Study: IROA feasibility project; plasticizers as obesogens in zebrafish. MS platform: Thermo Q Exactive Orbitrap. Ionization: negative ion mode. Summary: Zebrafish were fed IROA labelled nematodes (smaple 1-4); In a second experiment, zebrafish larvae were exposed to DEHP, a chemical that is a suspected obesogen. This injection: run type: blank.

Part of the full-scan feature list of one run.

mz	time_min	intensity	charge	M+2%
263.939	6.16	1.2e4	-	-
269.855	6.16	1.0e4	-	-
154.974	6.16	1.2e4	-	-
88.902	6.16	6.5e4	-	-
100.988	6.16	3.6e4	-	-
419.906	6.17	9.8e3	-	-
91.093	6.18	1.2e4	-	-
185.020	6.18	2.7e4	-	-
117.019	6.18	2.2e4	-	-
197.940	6.18	1.7e4	-	-
115.999	6.18	5.9e4	-	-
142.026	6.18	1.4e4	-	-
113.111	6.18	9.9e3	-	-
133.014	6.20	4.6e4	-	-
208.917	6.20	2.3e4	-	-
90.912	6.20	1.0e4	-	-
100.988	6.20	3.2e4	-	-
140.980	6.20	1.5e4	-	-
144.975	6.21	1.6e4	-	-
147.041	6.21	1.8e4	-	-
171.003	6.21	9.7e3	-	-
150.963	6.22	1.7e4	-	-
115.004	6.22	1.1e4	-	-
86.007	6.22	1.8e4	-	-
130.998	6.22	1.3e4	-	-
91.094	6.22	1.2e4	-	-
98.035	6.23	1.0e4	-	-
104.007	6.23	1.2e4	-	-
137.981	6.24	2.2e4	-	-
154.026	6.24	1.3e4	-	-
157.062	6.24	1.0e4	-	-
103.040	6.24	1.0e4	-	-
154.947	6.24	9.4e3	-	-
298.917	6.25	1.6e4	-	-
344.880	6.25	1.1e4	-	-
313.946	6.25	1.1e4	-	-
305.941	6.25	2.1e4	-	-
157.979	6.25	1.3e4	-	-
642.858	6.25	1.0e4	-	-
261.037	6.26	1.0e4	-	-
